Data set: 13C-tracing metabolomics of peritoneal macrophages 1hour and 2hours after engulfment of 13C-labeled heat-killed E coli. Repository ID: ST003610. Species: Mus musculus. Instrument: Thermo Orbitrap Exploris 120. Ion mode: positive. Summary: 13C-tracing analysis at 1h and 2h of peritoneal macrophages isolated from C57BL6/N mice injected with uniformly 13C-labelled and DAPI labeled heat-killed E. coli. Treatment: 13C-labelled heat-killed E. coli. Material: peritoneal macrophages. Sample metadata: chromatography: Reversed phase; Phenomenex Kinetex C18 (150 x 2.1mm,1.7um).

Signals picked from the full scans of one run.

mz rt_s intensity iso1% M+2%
150.014 46 5.4e4 - -
136.076 46 4.9e4 - -
143.082 46 4.7e4 - -
123.040 46 4.4e4 - -
179.991 46 4.0e4 - -
205.118 46 4.0e4 - -
81.521 46 6.6e5 - -
100.014 46 8.1e4 - -
88.076 46 7.4e4 - -
636.105 46 4.8e4 - -
92.522 46 4.7e4 - -
182.081 46 7.9e5 10 -
403.233 46 7.9e5 20 3
343.212 46 1.8e5 - -
111.522 46 1.2e5 - -
288.004 46 8.8e4 - -
74.096 46 8.0e4 - -
337.015 46 7.0e4 - -
788.989 46 6.8e4 - -
252.944 46 6.2e4 - -
166.528 46 5.6e4 - -
112.024 46 4.2e4 - -
365.996 46 4.1e4 - -
140.988 46 3.9e4 - -
89.507 46 3.3e5 - -
165.055 46 1.7e5 - -
108.518 46 1.5e5 - -
691.012 46 1.3e5 32 -
329.160 46 9.7e4 - -
78.770 46 5.8e4 - -
111.550 46 5.6e4 - -
187.126 46 4.6e4 - -
205.082 46 4.5e4 - -
134.039 46 4.4e4 - -
103.019 46 4.4e4 - -
186.009 46 4.1e4 - -
249.957 46 4.0e4 - -
293.077 47 1.1e5 - -
83.038 47 8.8e4 - -
91.006 47 4.0e4 - -
160.060 47 3.9e5 - -
91.028 47 1.4e5 - -
143.040 47 7.5e4 - -
676.047 47 5.0e4 - -
144.982 47 4.7e4 - -
293.124 47 4.7e4 - -
82.022 47 4.6e4 - -
97.992 47 4.6e4 - -
173.514 47 4.3e4 - -
202.078 47 9.2e5 - -
82.537 47 7.6e5 - -
100.510 47 6.1e5 - -
170.488 47 7.7e4 - -
143.959 47 4.5e4 - -
102.034 47 5.4e5 - -
98.014 47 1.7e5 - -
99.014 47 7.2e4 - -
331.916 47 4.8e4 - -
223.988 48 3.9e5 - -
189.123 48 6.8e4 - -
120.024 48 5.1e4 - -
186.981 48 1.1e5 - -
130.008 48 6.6e4 - -
158.961 48 3.1e5 - -
119.086 48 2.3e5 13 -
174.012 48 1.3e5 - -
143.997 48 9.1e4 - -
170.982 49 8.8e4 - -
488.999 49 5.5e4 - -
193.930 49 4.4e4 - -
90.507 49 2.6e5 - -
70.013 49 2.5e5 - -
101.012 49 4.8e4 - -
184.986 49 2.6e5 - -
125.986 49 1.8e5 - -
190.988 49 1.7e5 - -
175.031 49 2.6e5 - -
71.029 49 5.1e4 - -
238.928 49 4.5e4 - -
82.537 50 7.3e5 - -
141.114 50 2.9e5 - -
355.025 50 4.8e4 - -
202.078 50 8.8e5 - -
88.023 50 1.1e5 - -
146.961 50 5.8e4 - -
128.951 50 1.8e5 - -
214.004 50 9.0e4 - -
99.056 50 4.3e4 - -
112.018 51 4.6e5 - -
126.972 51 8.9e4 - -
161.970 51 4.4e4 - -
173.977 51 4.9e4 - -
117.960 51 4.1e4 - -
142.967 51 5.3e4 - -
112.520 51 4.6e4 - -
100.510 52 6.6e5 - -
184.986 52 2.2e5 - -
87.081 52 1.3e5 - -
173.980 52 6.0e4 - -
90.008 52 5.0e4 - -
119.528 52 5.4e4 - -
169.977 53 1.1e5 - -
89.008 53 8.3e4 - -
156.991 53 7.1e4 - -
86.097 53 3.4e5 - -
371.020 53 8.3e4 - -
109.522 53 4.6e4 - -
315.070 53 4.0e4 - -
81.521 53 7.7e5 - -
110.020 53 5.2e5 - -
486.961 53 6.5e4 - -
213.185 54 4.6e4 - -
118.086 54 2.9e5 - -
119.086 54 2.0e5 - -
90.008 55 6.4e4 - -
110.522 55 6.2e4 - -
293.089 55 8.0e4 - -
148.019 56 4.9e4 - -
81.521 56 7.8e5 - -
184.986 56 2.1e5 - -
81.521 57 7.6e5 - -
110.522 57 6.0e4 - -
82.537 57 7.4e5 - -
101.509 57 8.0e4 - -
110.522 59 5.6e4 - -
203.139 60 4.8e4 - -
293.087 60 4.3e4 - -
218.139 60 1.3e5 - -
100.014 60 9.1e4 - -
194.118 60 3.9e4 - -
110.020 61 7.4e5 - -
173.078 61 4.2e4 - -
73.532 61 1.6e5 - -
81.521 62 8.8e5 - -
110.020 62 8.0e5 - -
94.045 62 2.9e5 - -
154.967 63 9.0e4 - -
99.531 63 3.3e5 - -
90.507 63 3.0e5 - -
115.964 64 9.6e4 - -
110.020 64 8.8e5 - -
202.078 64 7.1e5 - -
176.972 64 3.4e5 - -
102.034 65 6.0e5 - -
112.018 65 4.1e5 - -
83.038 65 7.7e4 - -
160.076 65 1.4e5 - -
219.019 65 4.5e4 - -
81.521 66 9.2e5 - -
102.536 66 5.7e4 - -
176.972 66 3.4e5 - -
91.028 66 1.3e5 - -
110.020 67 8.9e5 - -
217.155 67 5.1e4 - -
195.993 69 2.0e5 - -
202.078 69 7.1e5 - -
112.520 69 4.0e4 - -
110.020 70 9.4e5 - -
81.521 70 8.8e5 - -
201.008 70 2.5e5 - -
111.020 70 9.1e5 - -
182.985 70 5.0e5 - -
105.016 70 4.5e4 - -
186.956 71 5.4e5 - -
110.020 72 8.5e5 - -
111.020 72 8.9e5 - -
81.521 73 9.2e5 - -
102.034 74 5.3e5 - -
90.009 74 1.2e5 - -
110.020 75 9.1e5 - -
79.018 75 4.8e5 - -
182.962 76 8.2e4 - -
176.013 76 7.6e4 - -
81.521 76 8.7e5 - -
82.537 76 7.4e5 - -
100.510 76 5.2e5 - -
159.969 77 2.4e5 - -
158.003 77 3.0e5 - -
148.977 77 1.9e5 - -
82.022 77 4.1e4 - -
186.956 77 5.8e5 - -
172.956 77 1.1e5 - -
171.993 78 2.7e5 4 -
176.972 78 4.3e5 - -
167.999 79 6.4e4 - -
83.038 79 6.1e4 - -
141.959 80 5.4e5 - -
99.013 80 7.1e4 - -
81.521 80 8.9e5 - -
120.081 80 1.7e5 - -
158.964 80 4.0e4 - -
109.023 80 7.1e4 - -
110.020 81 9.3e5 - -
425.215 81 8.7e4 - -
155.003 81 4.7e4 - -
110.020 82 7.9e5 - -
202.078 82 7.5e5 - -
71.029 82 5.2e4 - -
82.537 82 7.0e5 - -
87.004 83 1.9e5 - -
